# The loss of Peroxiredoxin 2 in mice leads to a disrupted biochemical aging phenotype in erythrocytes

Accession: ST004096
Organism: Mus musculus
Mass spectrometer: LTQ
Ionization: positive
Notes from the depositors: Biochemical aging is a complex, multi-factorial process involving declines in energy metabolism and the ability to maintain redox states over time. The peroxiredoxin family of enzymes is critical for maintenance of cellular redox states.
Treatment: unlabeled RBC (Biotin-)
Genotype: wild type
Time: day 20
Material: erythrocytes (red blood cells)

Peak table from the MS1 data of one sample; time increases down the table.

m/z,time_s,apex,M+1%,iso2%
806.2,389,1.3e4,-,-
318.1,389,9.2e3,-,-
413.0,389,8.2e3,-,-
439.0,389,7.1e3,-,-
277.2,389,9.4e3,-,-
134.2,391,1.8e4,-,-
410.6,391,2.3e4,-,-
805.7,391,1.2e4,-,-
408.7,393,8.9e3,-,-
806.5,393,6.7e3,-,-
127.2,394,4.0e4,-,-
410.9,394,2.5e4,-,-
418.7,394,1.3e4,-,-
409.6,394,7.7e3,-,-
408.4,394,7.1e3,-,-
805.4,395,1.2e4,-,-
326.3,395,7.9e3,-,-
426.1,395,9.5e3,-,-
390.4,396,7.4e3,-,-
278.1,398,1.2e4,-,-
412.1,399,1.0e4,-,-
468.9,399,7.1e3,-,-
410.2,400,8.3e3,-,-
805.6,401,1.2e4,-,-
126.2,402,4.8e4,-,-
105.1,403,2.9e4,-,-
805.2,403,8.9e3,-,-
195.2,404,5.0e4,-,-
394.5,405,5.2e4,-,-
145.1,406,4.2e4,-,-
129.1,406,3.9e4,-,-
115.2,406,3.0e4,-,-
131.1,406,2.6e4,-,-
104.1,406,2.2e4,-,-
117.1,406,2.0e4,-,-
144.1,406,2.0e4,-,-
140.2,406,1.9e4,-,-
128.2,406,1.7e4,-,-
113.2,406,1.4e4,-,-
120.2,406,1.4e4,-,-
106.1,406,1.3e4,-,-
111.2,406,8.1e3,-,-
110.1,406,6.9e3,-,-
116.1,407,2.9e4,-,-
329.4,407,7.4e3,-,-
354.2,412,2.8e4,32,9
229.1,412,2.5e4,-,-
410.9,412,1.2e4,-,-
336.8,412,3.7e4,26,-
412.0,413,6.8e3,-,-
336.3,416,8.6e3,-,-
312.3,416,6.9e3,-,-
148.1,421,4.8e4,-,-
411.2,421,1.1e4,-,-
126.1,422,1.9e4,-,-
411.6,425,9.3e3,-,-
410.6,426,8.5e3,-,-
411.1,428,8.5e3,-,-
278.4,430,7.7e3,-,-
394.4,445,3.4e4,-,-
